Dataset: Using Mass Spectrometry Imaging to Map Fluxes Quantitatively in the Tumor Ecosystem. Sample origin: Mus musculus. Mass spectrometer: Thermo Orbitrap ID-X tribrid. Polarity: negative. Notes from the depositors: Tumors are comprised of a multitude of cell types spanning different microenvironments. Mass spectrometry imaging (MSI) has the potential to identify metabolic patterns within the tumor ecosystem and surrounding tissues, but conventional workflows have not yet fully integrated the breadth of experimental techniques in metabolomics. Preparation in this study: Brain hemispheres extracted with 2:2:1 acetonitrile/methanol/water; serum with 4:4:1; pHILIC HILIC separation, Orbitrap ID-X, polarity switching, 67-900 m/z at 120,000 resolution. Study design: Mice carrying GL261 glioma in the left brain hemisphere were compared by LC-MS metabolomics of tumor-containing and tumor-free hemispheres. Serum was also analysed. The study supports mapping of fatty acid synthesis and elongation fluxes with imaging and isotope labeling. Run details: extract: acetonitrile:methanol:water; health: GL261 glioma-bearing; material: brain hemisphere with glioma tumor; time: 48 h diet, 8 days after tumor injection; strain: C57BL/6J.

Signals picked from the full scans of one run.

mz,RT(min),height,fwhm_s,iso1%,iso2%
88.988,10.26,4.1e3,35,-,-
608.882,10.26,3.9e3,55,-,-
99.020,10.26,3.8e3,25,-,-
80.965,10.26,2.8e3,16,-,-
166.957,10.26,1.9e3,49,-,-
394.874,10.26,1.7e3,20,-,-
256.947,10.26,1.4e3,175,-,-
154.947,10.29,4.2e3,10,-,-
117.929,10.29,4.1e3,16,-,-
272.883,10.29,3.7e3,14,-,-
74.991,10.29,2.5e3,20,-,-
118.918,10.29,2.2e3,14,-,-
561.819,10.29,2.0e3,8,-,-
114.020,10.29,1.6e3,31,-,-
632.781,10.29,1.5e3,31,-,-
91.021,10.33,2.6e4,8,-,-
350.914,10.33,1.5e4,27,-,-
234.920,10.33,8.5e3,22,-,-
74.025,10.33,2.4e3,12,-,-
77.970,10.33,2.0e3,53,-,-
408.888,10.33,1.5e3,39,-,-
94.991,10.36,6.7e3,6,-,-
87.009,10.36,5.0e3,12,-,-
179.056,10.36,2.7e3,25,-,-
125.900,10.36,2.7e3,39,-,-
115.040,10.36,1.6e3,12,-,-
313.900,10.36,1.5e3,35,-,-
115.076,10.36,1.4e3,67,-,-
156.067,10.36,1.3e3,31,-,-
556.851,10.36,1.3e3,49,-,-
95.980,10.39,8.1e3,14,-,-
96.960,10.39,5.7e3,20,-,-
93.035,10.39,1.6e3,25,-,-
568.825,10.39,1.5e3,76,-,-
84.009,10.39,1.3e3,57,-,-
104.043,10.42,1.1e4,130,-,-
117.929,10.42,5.1e3,10,-,-
91.040,10.42,3.5e3,47,-,-
154.947,10.42,3.1e3,14,-,-
245.879,10.42,2.4e3,20,-,-
